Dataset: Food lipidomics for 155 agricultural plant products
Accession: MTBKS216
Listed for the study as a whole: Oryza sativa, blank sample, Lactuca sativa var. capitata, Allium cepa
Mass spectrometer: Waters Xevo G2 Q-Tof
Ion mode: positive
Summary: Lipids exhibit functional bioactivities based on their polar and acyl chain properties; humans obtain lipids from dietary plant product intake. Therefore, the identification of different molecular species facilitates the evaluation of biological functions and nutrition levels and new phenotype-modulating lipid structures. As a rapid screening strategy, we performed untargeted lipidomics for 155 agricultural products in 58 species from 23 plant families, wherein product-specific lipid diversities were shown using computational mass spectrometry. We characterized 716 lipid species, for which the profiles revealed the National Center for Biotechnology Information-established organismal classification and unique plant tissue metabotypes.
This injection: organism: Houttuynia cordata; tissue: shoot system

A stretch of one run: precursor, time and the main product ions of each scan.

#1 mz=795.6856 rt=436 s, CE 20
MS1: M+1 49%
**over 50%** 389.3396	415.3569
**10 to 50%** 361.3084	623.5328	443.3841	390.3441	199.1714	595.5325	417.3743	595.4983	362.3122	416.3577	624.5520	416.3741	623.5590	375.3283
**up to 10%** 183.1766	403.3539	596.4954	444.3886	641.5544	155.1400	419.3796	624.4976	596.5195	227.2003	418.3778	390.3229	777.6892	441.3787	621.5261	227.1911	376.3305	189.1552	642.5673	614.5178

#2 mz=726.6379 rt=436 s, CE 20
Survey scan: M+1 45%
**over 50%** 302.2101
**10 to 50%** 303.2170
**up to 10%** 284.2008

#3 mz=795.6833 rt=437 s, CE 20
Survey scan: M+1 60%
**over 50%** 389.3413	415.3511
**10 to 50%** 417.3705	361.3122	415.3669	390.3447	199.1709	595.5145	443.3855	623.5299	416.3613	596.5605	441.3772	418.3783	227.1994	795.6723
**up to 10%** 596.5098	624.5409	623.5637	625.5531	362.3201	403.3533	777.6616	375.3266	641.5577	444.3904	778.6710	121.0973	429.3637	155.1364	200.1685	199.1537	289.2102	593.4600	642.5573	595.4817

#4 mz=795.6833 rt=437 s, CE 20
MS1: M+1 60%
**over 50%** 389.3391	415.3555
**10 to 50%** 361.3082	390.3413	416.3549	199.1691	595.5090	795.6785	443.3809	417.3647	227.1994	417.3817	623.5289	387.3277	624.5444
**up to 10%** 418.3736	362.3168	596.4869	623.5610	227.2097	444.3800	642.5468	155.1430	583.4337	441.3679	401.3389	625.5490	613.5180	609.5081	200.1771	596.5406	597.5098

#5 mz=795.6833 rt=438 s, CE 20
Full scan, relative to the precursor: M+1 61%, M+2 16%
**over 50%** 389.3419	415.3549
**10 to 50%** 417.3682	361.3095	623.5354	390.3470	795.6908	416.3565	443.3945	387.3246	199.1723	624.5474	227.1946	595.5052	390.3301	362.3089	227.2043	595.4783	596.5113	418.3723
**up to 10%** 199.1586	443.3780	623.5067	641.5588	155.1367	597.5219	777.6691	403.3520	613.5323	391.3475	388.3282	609.5278	418.3911

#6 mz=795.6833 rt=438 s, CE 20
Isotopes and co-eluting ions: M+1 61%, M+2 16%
**over 50%** 389.3390	415.3580
**10 to 50%** 417.3759	361.3104	623.5453	390.3448	416.3694	441.3756	624.5539	795.6886	199.1703	595.5226	443.3913	613.5093	595.4995	227.2023	418.3784	596.5096	387.3214	416.3501
**up to 10%** 227.1926	155.1429	391.3457	390.2782	388.3290	390.3256	362.3085	387.3380	777.6785	597.5156	403.3443	614.5194	183.1689	469.4098	624.5246	623.4991

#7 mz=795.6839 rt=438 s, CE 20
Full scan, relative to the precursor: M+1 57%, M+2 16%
**over 50%** 389.3425	415.3532
**10 to 50%** 417.3716	361.3141	595.5015	390.3443	623.5419	795.6823	387.3298	415.3369	199.1720	416.3603	227.2015	443.3889	155.1419
**up to 10%** 362.3140	596.5200	624.5280	777.7070	361.2925	403.3539	418.3707	183.1740	375.3187	441.3745	641.5440	171.1061	613.5178	109.1034	593.5067	441.3482	777.6619	443.3653	200.1738

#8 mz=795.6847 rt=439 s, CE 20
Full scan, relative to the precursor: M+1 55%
**over 50%** 389.3415	415.3584
**10 to 50%** 417.3731	623.5471	390.3458	595.4991	361.3072	227.1998	199.1702	596.5104	387.3258	416.3629	443.3858	418.3749	795.6764
**up to 10%** 403.3527	624.5402	361.2931	362.3143	155.1447	376.3310	183.1774	613.5192	571.5012	387.3077	641.5424	363.3266	391.3387	361.2288	401.3415	389.2959	444.3792	255.2223	595.5366	621.5518	441.3586

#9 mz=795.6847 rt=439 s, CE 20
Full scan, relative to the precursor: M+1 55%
**over 50%** 389.3424	415.3556
**10 to 50%** 417.3704	361.3044	390.3441	595.5071	387.3221	795.6851	199.1729	623.5473	443.3957	416.3577
**up to 10%** 596.5187	623.5193	227.2021	418.3745	624.5425	362.3117	228.2033	441.3712	155.1408	419.3838	375.3173	387.3404	597.5117	621.5273	641.5591	443.3600	613.5370	418.3578

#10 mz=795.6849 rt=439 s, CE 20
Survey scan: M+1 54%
**over 50%** 389.3406	415.3577
**10 to 50%** 417.3696	390.3411	595.5012	361.3075	199.1676	387.3261	596.5088	362.2951	623.5367	416.3633	403.3615	227.2012	418.3734	595.5231
**up to 10%** 623.5616	183.1745	443.3810	641.5446	388.3169	361.3228	624.5220	416.3418	441.3743	362.3139	624.5504	443.4023	375.3245	401.3397	109.1003	388.3386	613.5021	213.1831	418.3938	614.5347

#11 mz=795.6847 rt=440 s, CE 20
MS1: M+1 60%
**over 50%** 389.3365	415.3542
**10 to 50%** 417.3753	390.3428	595.5052	416.3592	361.3074	623.5463	387.3246	417.3546	199.1678
**up to 10%** 441.3775	596.5131	613.4899	597.5150	227.2014	388.3445	777.6916	361.2946	595.4814	375.3344	593.4907	418.3765	391.3465	641.5234	624.5345	183.1742	443.3819	623.4816	388.3216	614.5140	361.3256	362.3046	401.3489	613.5280	460.3629

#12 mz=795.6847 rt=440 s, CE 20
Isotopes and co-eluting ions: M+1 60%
**over 50%** 389.3431
**10 to 50%** 415.3584	387.3250	595.5066	417.3622	361.3069	390.3378	227.2013	623.5436	443.3861	417.3809	624.5442	199.1663	418.3710
**up to 10%** 777.6532	155.1455	416.3661	795.6949	416.3425	523.4850	362.3156	389.3137	183.1753	390.3550	361.3296	443.3636	388.3286	614.5164	596.5214	597.5078	418.3933	441.3648	155.1356	625.5221	596.4951	593.4987

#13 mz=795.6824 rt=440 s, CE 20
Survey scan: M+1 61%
**over 50%** 389.3394	415.3549
**10 to 50%** 390.3433	795.6904	361.3134	417.3819	387.3288	595.5132	199.1658	623.5390	586.2401	418.3740	416.3622
**up to 10%** 625.5087	388.3348	417.3568	596.5071	259.2084	595.4786	227.2066	613.5157	362.3130	777.6771	441.3619	401.3457	624.5493	443.3846	391.3624	596.5476	597.5103	593.5125	624.5764	227.1952	363.3146	413.3408	443.3656

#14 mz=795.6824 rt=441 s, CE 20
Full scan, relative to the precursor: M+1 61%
**over 50%** 389.3384	415.3547
**10 to 50%** 595.5023	417.3709	361.3114	199.1664	387.3229	388.3199	416.3625	390.3531	596.5294	795.6766	623.5268	227.1970
**up to 10%** 390.3342	624.5225	362.3143	227.2106	443.3866	403.3562	613.5139	418.3880	470.3935	625.5455	391.3536	418.3612	109.1007	566.4998	641.5308	155.1395	624.5631	643.5535	401.3338	441.3819	133.0632	441.3537

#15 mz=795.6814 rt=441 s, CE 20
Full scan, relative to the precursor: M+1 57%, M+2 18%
**over 50%** 389.3394
**10 to 50%** 415.3562	417.3701	390.3384	387.3257	361.3069	595.5056	418.3694	795.6785	623.5340	227.2001	596.4996	417.3845	389.3071
**up to 10%** 388.3306	441.3726	199.1640	183.1735	416.3648	391.3474	615.5158	444.3844	199.1725	597.5244	624.5414	414.3393	577.5339	641.5213	401.3394	443.4002	213.1729	626.5287	403.3609	575.7053	375.3343

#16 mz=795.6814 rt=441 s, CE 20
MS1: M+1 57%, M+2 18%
**over 50%** 389.3412
**10 to 50%** 415.3542	417.3675	390.3396	361.3086	595.4978	389.3113	623.5394	387.3345	418.3688	596.5208	416.3664
**up to 10%** 390.3632	595.5273	361.4481	391.3493	227.1959	624.5404	418.3975	567.4816	415.3189	777.6780	441.3643	199.1654	375.3322	183.1778	621.5248	157.1119	388.3315	345.2955	594.5314	778.6780	597.5292	227.2076	614.5097	613.5305

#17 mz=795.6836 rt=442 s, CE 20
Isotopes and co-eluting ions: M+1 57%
**over 50%** 389.3309	389.3501	417.3845	390.3419
**10 to 50%** 415.3652	387.3272	417.3604	361.3099	595.4999	624.5405	289.1714	416.3592	623.5359	599.5209	199.1703	596.5139	225.1887	778.6954	577.5339	613.5171	625.5214	387.3071	391.3487	429.3668	388.3322	471.3753	595.5311	441.3698	227.1961
**up to 10%** 415.3386	418.3714	598.5378	375.3208	392.3202	567.4840	485.3656

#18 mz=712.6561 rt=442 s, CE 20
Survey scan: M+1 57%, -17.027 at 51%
**over 50%** 695.6350
**10 to 50%** 696.6374
**up to 10%** 543.4898	155.1440	697.6108	453.3697	677.6159	697.6400	697.6677

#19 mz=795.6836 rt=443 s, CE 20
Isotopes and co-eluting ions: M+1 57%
**over 50%** 389.3501	389.3352	417.3707	415.3585	795.6837
**10 to 50%** 390.3314	390.3518	361.3185	183.1758	472.3998	596.5076	624.5377	418.3735	611.5223	227.2010	577.4811	595.5070	199.1725	387.3228	387.2967	416.3631	362.3167	233.1903	599.5256	777.6390	239.8747	641.5377	609.4977	345.1824	597.4903
**up to 10%** 623.5347	199.0696	613.5217	453.3919	579.4650	624.4693

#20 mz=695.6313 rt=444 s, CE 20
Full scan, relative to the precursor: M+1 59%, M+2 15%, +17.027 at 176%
**over 50%** 695.6287
**up to 10%** 155.1330	540.4650	109.0968	677.6136	137.1382	111.1121	541.4973	453.3714	579.5233	427.3447	425.3285	156.1447	513.4659	551.4777	677.6596	271.1997	293.2062	155.1523	171.1121	569.4843	171.0771	510.4388	426.3375	542.5123	381.3019	458.3871	425.3873	425.3454	423.3454	570.4966	679.6157	388.3531	416.3502	552.4769	397.3452

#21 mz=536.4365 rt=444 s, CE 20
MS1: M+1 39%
**over 50%** 239.1776	145.1010	119.0836	121.0985
**10 to 50%** 183.1144	240.1748	211.1367	185.1274	121.0862	147.1140	107.0859	209.1273	444.3729	109.1006	147.1227	305.2202	133.1017	275.1748	265.1790	177.1664	175.1447	265.1969	262.1681	137.1281	159.1118	203.1842	146.1073	183.1280	201.1635	199.1432	123.1154	445.3767	171.1138	179.0819	189.1573	211.1503

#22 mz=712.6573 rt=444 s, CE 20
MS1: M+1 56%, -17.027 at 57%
**over 50%** 695.6304	696.6317
**10 to 50%** 697.6400
**up to 10%** 397.3407	677.6178	155.1408	524.4827

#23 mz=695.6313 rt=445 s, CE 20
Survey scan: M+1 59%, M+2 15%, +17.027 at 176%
**over 50%** 695.6317
**up to 10%** 553.4409	425.3186	677.6207	425.3466	387.3334	107.0881	343.3055	513.4615	524.4747	271.2087	509.4449	542.5153	111.1221	155.1418	541.5176	417.3390	159.0745	569.4794	300.2053	299.1687	267.2080	569.5092	299.2409	311.2328	299.1995	369.3243	553.4747	300.2482	543.4464	439.3430	551.5071	678.6382	381.3542	303.2354	369.3044

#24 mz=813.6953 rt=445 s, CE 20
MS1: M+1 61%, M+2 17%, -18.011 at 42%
**over 50%** 795.6784	796.6803
**10 to 50%** 389.3423	443.3493	392.3492	797.6628	595.4875	484.5938	597.4890	155.1450	797.7021	623.5317	155.1324	390.3431	777.6526
**up to 10%** 579.4734	417.3533	183.1740	778.6909	607.4960	387.3257	625.5107	469.4235	457.3308	596.4836	418.3736	597.5161	417.3730	625.5454	415.3083	624.5162	109.1010	443.3088	415.3285	389.3257	616.5170

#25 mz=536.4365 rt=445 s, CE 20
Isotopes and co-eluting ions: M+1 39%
**over 50%** 263.1895	119.0841	171.1123	444.3781	267.2056	145.1033	144.0685
**10 to 50%** 197.1286	200.1473	189.1620	211.1460	157.0995	109.1007	225.1568	175.1504	214.1739	105.0694	348.2701	241.1978	183.1164	270.2315	195.1206	209.1269	185.1336	173.1321	169.1017	319.2335	119.0776	143.0827	221.1296	309.2550	131.0837	209.1384	171.1212	121.0950	445.3675

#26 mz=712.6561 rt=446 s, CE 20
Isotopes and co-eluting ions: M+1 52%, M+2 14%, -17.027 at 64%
**over 50%** 695.6300
**10 to 50%** 696.6354
**up to 10%** 697.6313	549.4894	155.1419	397.3430	697.6600

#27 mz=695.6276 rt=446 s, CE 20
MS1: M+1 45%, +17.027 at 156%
**over 50%** 695.6219
**10 to 50%** 155.1456	524.4819	299.2229	541.4968
**up to 10%** 131.0842	411.3557	271.1983	570.5356	523.4440	677.6385	677.6106	678.6287	173.0656	213.1247	453.3668	145.1068	255.2172	537.4647	299.2386	360.2294	513.4605	569.4911	579.5316	427.3305	457.3765	417.3391	539.4796	135.9724	515.4852	542.4650	212.1241	311.2385	227.1781	219.1773	576.5172

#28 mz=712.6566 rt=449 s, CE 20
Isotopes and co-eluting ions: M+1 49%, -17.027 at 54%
**over 50%** 695.6184	695.6430	696.6443
**10 to 50%** 697.6256	353.3191	523.4707	189.1615	695.6921	599.5042	542.5031	525.4988	155.1528	570.5303
**up to 10%** 543.4687	600.4811	678.6310	677.6127	387.3270	689.2542	565.4860	696.5967	543.4934	322.1231	567.5169	227.1624	541.4720	530.4946	155.1443	453.3949	309.2191	351.2626	159.1158	288.1938	105.0715	109.1077	608.8112

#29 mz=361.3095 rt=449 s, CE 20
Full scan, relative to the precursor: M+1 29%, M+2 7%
**over 50%** 109.1076	135.0504	136.0484
**10 to 50%** 207.1726	208.1739	119.0877	249.1736	121.1087	109.0198	234.1961	235.1569	250.1810	297.7794	108.0626	109.0968

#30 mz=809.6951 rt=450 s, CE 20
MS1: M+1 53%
**over 50%** 403.3568	429.3745	389.3431	417.3821	609.5212	415.3566	417.3648	623.5377	417.3446
**10 to 50%** 227.1975	375.3200	390.3425	401.3373	404.3672	402.3539	637.5760	416.3571	213.1771	361.3091	431.3812	455.3955	443.3871	375.2993	430.3652	155.1420	317.2465	183.1619	441.3690	213.1896	387.3197	628.5399	637.5314	418.3869	624.5180	455.3734	189.1310
